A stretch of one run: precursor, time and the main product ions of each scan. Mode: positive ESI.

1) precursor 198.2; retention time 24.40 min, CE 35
69.1 554
83.1 402
85.0 399
90.8 265
93.0 314
95.3 936
96.9 490
99.7 213
107.1 394
120.8 377
139.0 242
156.9 999
170.3 167
180.0 623

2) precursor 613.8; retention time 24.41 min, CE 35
456.1 883
559.8 345
569.1 999

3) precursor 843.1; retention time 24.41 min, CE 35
399.3 999
797.1 532
824.9 572

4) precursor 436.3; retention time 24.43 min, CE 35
260.0 137
390.9 999

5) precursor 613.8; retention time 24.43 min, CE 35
487.9 999
518.7 243

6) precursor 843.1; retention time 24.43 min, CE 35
311.2 999
797.8 667

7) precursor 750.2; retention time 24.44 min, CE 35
359.9 210
375.6 111
409.1 342
670.1 504
703.7 663
731.8 999

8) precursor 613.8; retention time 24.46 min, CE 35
189.0 902
200.2 370
233.1 571
281.3 999
309.2 403
411.5 650
592.5 525

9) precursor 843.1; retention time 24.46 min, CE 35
275.9 289
770.0 474
799.7 643
800.6 367
816.3 999
837.2 794

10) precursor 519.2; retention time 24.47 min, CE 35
211.1 999
281.3 194
414.9 394
477.4 502

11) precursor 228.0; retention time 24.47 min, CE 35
94.9 22
102.0 35
114.1 40
134.9 53
150.0 33
182.2 51
186.8 999
191.3 39
200.1 26

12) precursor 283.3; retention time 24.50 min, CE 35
95.1 59
109.1 44
123.3 49
151.3 168
152.9 49
155.2 124
195.2 198
205.3 69
213.2 131
223.8 92
265.3 999
278.5 64

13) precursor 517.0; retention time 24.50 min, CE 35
470.3 476
499.3 168
509.8 999
517.0 194

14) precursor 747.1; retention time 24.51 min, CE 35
729.0 999
734.4 653

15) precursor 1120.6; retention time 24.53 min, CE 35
548.3 978
844.5 555
877.8 635
934.5 151
988.7 304
1077.3 999

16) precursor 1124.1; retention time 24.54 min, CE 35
1040.9 999
1124.2 346

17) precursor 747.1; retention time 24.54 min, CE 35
318.2 651
692.1 999
728.6 367

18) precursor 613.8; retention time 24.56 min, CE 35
455.0 263
588.3 801
608.2 999

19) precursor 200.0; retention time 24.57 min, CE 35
93.1 113
97.2 39
107.0 92
109.1 37
111.2 41
117.0 82
158.9 999
182.0 28

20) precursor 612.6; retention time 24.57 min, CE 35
168.8 363
303.2 557
472.4 185
545.9 119
553.8 485
590.5 856
594.9 999

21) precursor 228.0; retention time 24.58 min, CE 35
123.0 66
168.1 102
172.1 23
186.9 999
192.1 31
205.3 90
210.4 105

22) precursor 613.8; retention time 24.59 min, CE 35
357.2 357
371.2 329
459.2 636
586.8 232
595.3 999
595.9 205

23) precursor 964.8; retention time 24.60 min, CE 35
395.6 390
583.8 999
587.1 264
700.9 546
760.1 396
903.8 253
927.4 195

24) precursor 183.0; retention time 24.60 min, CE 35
138.9 22
141.8 999
159.8 22

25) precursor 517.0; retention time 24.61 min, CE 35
173.2 464
470.9 265
475.3 999

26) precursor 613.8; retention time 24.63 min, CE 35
289.8 642
322.7 618
485.3 283
487.9 146
571.1 574
573.1 621
585.9 502
596.2 999

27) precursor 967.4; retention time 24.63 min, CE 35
393.0 107
839.7 286
899.7 999
948.6 521
952.5 218

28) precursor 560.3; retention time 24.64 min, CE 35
409.5 802
459.0 462
501.0 493
515.2 443
519.0 187
524.9 212
539.8 999
541.8 749
545.6 454
560.7 606

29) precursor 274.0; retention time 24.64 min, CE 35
163.1 656
171.2 999
255.2 750

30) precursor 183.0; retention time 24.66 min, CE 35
141.8 999
159.8 24

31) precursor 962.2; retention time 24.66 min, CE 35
475.9 690
797.5 999
853.7 100
926.5 622
959.4 483

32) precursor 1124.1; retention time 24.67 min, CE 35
780.0 659
1100.0 999

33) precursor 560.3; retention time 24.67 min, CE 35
473.4 999

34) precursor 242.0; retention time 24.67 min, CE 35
80.9 21
84.3 31
86.4 44
102.0 83
149.1 23
200.9 999
206.4 39
210.2 97
219.0 47
223.2 49
224.1 196

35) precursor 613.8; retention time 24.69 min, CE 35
170.1 256
260.6 429
410.2 234
445.9 701
583.8 689
595.0 999
596.7 142
613.9 788

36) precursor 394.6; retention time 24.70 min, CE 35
237.3 149
263.5 641
317.3 94
326.8 107
349.1 999
352.8 382
376.0 142
377.0 713
378.3 202

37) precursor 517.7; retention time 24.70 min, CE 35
248.7 999

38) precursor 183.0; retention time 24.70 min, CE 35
141.9 999
159.9 21

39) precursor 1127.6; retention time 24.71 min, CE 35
769.4 673
799.4 999

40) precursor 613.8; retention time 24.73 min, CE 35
335.0 249
356.3 790
436.8 999
443.4 923
518.6 327
559.7 525
567.9 511
591.2 689
596.4 212
614.0 808

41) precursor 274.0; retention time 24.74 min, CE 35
98.7 410
135.3 499
144.8 131
203.3 160
232.9 362
255.1 999
256.3 469

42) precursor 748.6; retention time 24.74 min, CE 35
712.6 245
717.4 999
727.9 564

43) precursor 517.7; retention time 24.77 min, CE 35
267.2 999

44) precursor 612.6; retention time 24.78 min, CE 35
262.6 264
264.4 794
298.2 283
320.6 301
323.0 864
358.3 134
373.2 923
396.4 463
483.4 135
532.9 414
553.8 134
574.2 332
595.2 987
612.6 999

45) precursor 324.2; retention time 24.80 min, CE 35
212.2 26
268.1 999

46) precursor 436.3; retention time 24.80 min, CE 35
259.9 64
278.9 22
390.0 30
391.1 999
418.1 40

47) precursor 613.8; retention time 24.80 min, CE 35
184.4 335
461.3 999
614.1 313

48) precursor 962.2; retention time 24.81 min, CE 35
553.1 999

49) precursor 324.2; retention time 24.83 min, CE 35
212.1 41
268.2 999

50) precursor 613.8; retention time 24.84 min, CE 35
525.1 567
578.1 999
595.9 369

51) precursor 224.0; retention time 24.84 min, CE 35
153.1 64
178.0 31
182.9 999
192.9 58
196.0 21
200.7 72
203.0 48
206.2 133
207.2 500
208.1 45

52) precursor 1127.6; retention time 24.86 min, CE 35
563.3 999
887.3 171

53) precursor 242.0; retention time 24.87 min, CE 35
76.1 37
158.0 71
186.1 95
200.9 999
224.4 431
226.1 122

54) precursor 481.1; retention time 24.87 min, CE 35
327.4 247
361.0 343
402.8 208
416.9 274
418.8 197
434.9 999
435.7 288

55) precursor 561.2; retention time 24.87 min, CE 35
170.3 361
226.8 999
369.2 565
520.1 216
542.3 336

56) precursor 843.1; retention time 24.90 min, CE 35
749.6 999
817.2 399
824.9 570

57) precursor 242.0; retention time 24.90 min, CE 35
149.7 55
157.9 28
167.2 40
174.3 57
178.3 55
196.7 96
200.9 999
214.1 107
218.8 85
224.0 118

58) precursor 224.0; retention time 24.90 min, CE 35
177.9 69
182.9 999
199.1 28
200.9 38
206.6 120
207.2 279
208.0 152

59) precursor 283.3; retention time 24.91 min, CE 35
133.1 43
135.2 55
137.3 82
143.1 47
169.1 63
177.0 115
219.2 38
223.1 77
227.2 42
237.3 57
240.9 84
241.9 145
247.3 252
265.2 999

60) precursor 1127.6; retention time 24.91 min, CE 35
351.5 999
371.6 717
1053.6 353

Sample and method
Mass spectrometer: LTQ-FT (Thermo Fisher Scientific)
Sample: blank injection
Data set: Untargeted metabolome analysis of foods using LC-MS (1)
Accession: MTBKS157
